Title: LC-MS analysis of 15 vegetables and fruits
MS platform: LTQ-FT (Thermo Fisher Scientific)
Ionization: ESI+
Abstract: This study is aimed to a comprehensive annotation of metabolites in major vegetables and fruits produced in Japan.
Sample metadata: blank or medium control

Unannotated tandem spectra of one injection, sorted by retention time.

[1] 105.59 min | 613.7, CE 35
595.2:100 573.0:80 596.0:47 570.1:42 598.6:42 533.7:27 307.5:26 308.5:21 613.4:20 567.8:20 590.6:18 482.2:18 561.6:17 297.4:16

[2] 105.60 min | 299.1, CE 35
281.0:100 258.9:22 219.0:19 257.9:16 289.6:16 254.9:14 257.0:12 253.1:11 271.0:11 255.9:11 262.5:9 276.6:8 293.1:7 290.5:7

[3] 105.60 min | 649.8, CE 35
631.5:100 649.6:50 629.5:40 608.4:38 569.8:32 606.6:28 603.4:25 641.1:25 627.3:21 587.8:21 609.3:20 640.0:20 619.9:19 635.8:19

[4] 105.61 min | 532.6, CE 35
282.3:100 523.9:80 514.1:48 510.3:33 515.0:32 457.5:23 488.4:17 496.4:16 504.5:15 468.0:14 491.2:13 483.6:13 452.9:12 526.3:12

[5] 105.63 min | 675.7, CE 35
666.6:100 595.7:72 653.3:65 630.9:64 654.2:61 646.6:52 633.8:46 657.2:45 631.8:41 596.4:38 578.4:38 657.8:30 622.4:29 626.0:29

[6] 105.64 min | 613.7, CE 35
570.0:100 532.9:94 595.7:63 533.8:60 604.7:57 520.6:48 307.5:48 572.6:43 613.6:40 306.5:34 575.5:34 308.1:32 591.7:31 534.6:30

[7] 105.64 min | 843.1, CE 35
818.2:100 813.7:89 824.6:71 782.6:60 798.9:57 763.9:57 834.5:56 801.8:51 793.9:49 762.6:49 739.6:44 772.0:38 643.9:38 751.7:37

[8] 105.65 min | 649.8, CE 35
631.8:100 608.5:90 637.3:81 569.7:79 596.8:68 436.3:56 568.8:54 637.9:54 640.6:50 587.7:48 620.0:43 601.3:43 626.6:42 628.0:38

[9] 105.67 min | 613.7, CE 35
595.5:100 613.6:36 572.7:35 596.2:31 533.2:31 533.9:29 593.1:26 594.0:22 580.5:19 305.4:19 583.8:16 569.2:15 591.3:14 525.6:14

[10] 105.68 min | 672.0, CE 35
653.4:100 591.7:98 648.5:82 592.6:82 630.5:68 625.4:64 607.6:55 644.5:46 626.3:46 657.7:45 662.7:41 627.7:39 458.3:37 654.4:35

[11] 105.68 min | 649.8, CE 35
569.6:100 631.2:86 628.7:76 609.5:66 632.0:64 595.3:64 605.8:60 640.2:56 570.6:49 608.5:48 629.6:47 635.5:47 626.2:43 618.4:37

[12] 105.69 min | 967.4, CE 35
933.3:100 934.2:94 944.1:72 905.0:59 956.6:58 935.3:57 855.2:43 839.1:41 785.1:33 653.8:28 952.4:25 887.1:24 948.9:21 953.2:17
